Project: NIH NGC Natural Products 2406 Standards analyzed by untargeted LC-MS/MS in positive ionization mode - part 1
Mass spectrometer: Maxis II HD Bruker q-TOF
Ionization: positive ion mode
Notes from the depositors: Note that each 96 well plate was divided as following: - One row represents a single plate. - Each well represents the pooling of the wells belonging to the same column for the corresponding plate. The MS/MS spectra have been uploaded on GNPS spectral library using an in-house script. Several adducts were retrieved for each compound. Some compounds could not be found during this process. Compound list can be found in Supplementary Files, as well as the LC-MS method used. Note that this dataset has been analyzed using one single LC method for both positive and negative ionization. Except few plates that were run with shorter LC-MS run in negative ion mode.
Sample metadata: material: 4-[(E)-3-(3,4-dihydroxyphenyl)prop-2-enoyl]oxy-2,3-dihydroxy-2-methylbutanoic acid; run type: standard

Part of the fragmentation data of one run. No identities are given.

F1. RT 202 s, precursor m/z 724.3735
large (>30%) | 147.082; 189.127; 217.122; 271.099; 281.123; 309.149; 327.162; 401.177; 419.191; 505.222; 635.306; 653.319; 654.310; 671.319

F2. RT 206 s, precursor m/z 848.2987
large (>30%) | 435.143; 436.146; 437.195
medium (5-30%) | 438.197
small (<5%) | 119.086

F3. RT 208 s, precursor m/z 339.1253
large (>30%) | 235.076; 278.093; 279.103; 293.116; 294.122; 339.127
medium (5-30%) | 181.094; 205.100; 249.081; 250.099; 263.065; 263.114; 277.079; 279.046

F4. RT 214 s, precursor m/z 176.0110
large (>30%) | 86.004; 95.010
medium (5-30%) | 76.999; 77.991; 86.994; 87.994; 96.006; 102.017; 104.016; 104.988; 116.006; 125.013; 126.014; 146.009

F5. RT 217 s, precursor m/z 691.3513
large (>30%) | 147.082; 159.081; 201.129; 217.126; 293.155; 311.165; 421.208; 619.310; 637.324; 655.332; 673.333
medium (5-30%) | 161.089; 189.097; 199.114

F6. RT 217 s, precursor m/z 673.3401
large (>30%) | 135.083; 149.097; 159.081; 161.097; 173.100; 189.130; 199.116; 255.104; 265.162; 293.155; 307.130; 311.164; 329.172; 403.191

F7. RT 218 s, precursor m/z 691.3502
large (>30%) | 147.082; 189.092; 189.126; 199.110; 311.167; 619.311; 637.319; 655.330; 656.330; 673.338
medium (5-30%) | 173.100; 190.095; 211.113; 293.158

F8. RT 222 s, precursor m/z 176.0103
large (>30%) | 86.004; 95.010; 104.016
medium (5-30%) | 77.000; 85.986; 86.046; 86.997; 95.099; 100.981; 108.998; 116.007; 118.993; 125.014; 137.998

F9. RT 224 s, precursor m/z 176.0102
large (>30%) | 86.004; 95.010
medium (5-30%) | 78.993; 79.020; 86.996; 97.004; 104.015; 116.004; 137.003
small (<5%) | 87.022; 96.001; 117.007; 124.887; 146.009

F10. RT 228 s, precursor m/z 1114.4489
large (>30%) | 153.056
medium (5-30%) | 125.060; 154.058; 259.098; 272.105; 397.164; 549.210
small (<5%) | 138.070; 244.111; 258.088; 260.101; 396.155; 398.170; 550.223

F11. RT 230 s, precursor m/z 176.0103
large (>30%) | 86.004; 95.009
medium (5-30%) | 76.996; 77.990; 86.994; 87.996; 96.004; 99.006; 104.015; 107.000; 109.991; 116.004; 137.106; 146.008

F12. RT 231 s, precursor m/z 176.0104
large (>30%) | 95.010
medium (5-30%) | 74.014; 76.997; 77.989; 86.005; 86.996; 95.999; 100.981; 104.015; 116.006; 118.948; 120.966; 125.011; 146.009

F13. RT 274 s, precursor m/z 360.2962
large (>30%) | 79.023; 282.285
medium (5-30%) | 71.087; 86.097; 107.086; 111.081; 128.110; 135.117; 154.160; 183.180; 209.193; 212.200; 265.254; 283.287

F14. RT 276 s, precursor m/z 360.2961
large (>30%) | 79.022; 282.284
medium (5-30%) | 114.073; 126.102; 142.124; 156.139; 163.113; 173.097; 181.087; 212.202; 250.165; 265.256; 283.282; 299.883

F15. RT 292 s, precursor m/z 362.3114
large (>30%) | 79.023; 284.295
medium (5-30%) | 88.076; 153.960; 285.297; 298.871
small (<5%) | 102.090; 144.138; 152.952; 158.155; 200.207; 280.876; 284.231

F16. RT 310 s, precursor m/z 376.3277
large (>30%) | 79.021; 298.311
medium (5-30%) | 107.089; 256.988; 299.311
small (<5%) | 153.993; 290.162; 293.867; 298.112; 298.248; 299.275

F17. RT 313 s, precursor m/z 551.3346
large (>30%) | 249.070; 305.135; 361.198; 417.254; 473.319; 474.322
medium (5-30%) | 240.996; 245.944; 247.190; 306.128; 319.080; 362.195; 418.264; 511.272

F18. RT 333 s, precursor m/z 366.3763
large (>30%) | 284.299; 366.378
medium (5-30%) | 102.097; 154.961; 200.205; 252.929; 258.899; 273.882; 281.108; 284.213; 284.944; 285.296; 326.331; 338.209

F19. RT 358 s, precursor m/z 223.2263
large (>30%) | 107.087; 108.092; 149.134; 150.136
medium (5-30%) | 91.057; 92.056; 93.069; 95.085; 105.071; 109.097; 123.121; 137.967; 163.153; 174.097

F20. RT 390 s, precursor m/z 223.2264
large (>30%) | 93.071; 107.087; 149.133; 150.137
medium (5-30%) | 79.055; 81.067; 94.077; 95.072; 108.091; 121.102; 122.109; 136.118; 164.151; 206.200

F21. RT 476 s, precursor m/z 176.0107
large (>30%) | 95.010; 116.007
medium (5-30%) | 77.000; 86.004; 86.993; 104.015; 106.999; 125.012; 146.008
small (<5%) | 95.997; 116.142; 117.007; 118.007; 137.003

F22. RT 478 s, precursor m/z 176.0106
large (>30%) | 86.005; 95.009; 104.015; 116.006
medium (5-30%) | 76.998; 86.994; 107.001; 125.012; 146.009
small (<5%) | 77.991; 100.980; 105.001; 117.000; 137.003

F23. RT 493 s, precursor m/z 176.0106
large (>30%) | 86.003; 95.009
medium (5-30%) | 76.999; 86.995; 96.001; 104.015; 116.007; 125.009; 146.009
small (<5%) | 74.978; 81.994; 89.018; 108.998; 136.995

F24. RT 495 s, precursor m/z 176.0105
large (>30%) | 86.004; 95.011; 104.015; 116.008
medium (5-30%) | 70.981; 77.000; 86.981; 86.995; 97.005; 99.004; 109.999; 125.012; 137.006; 146.011
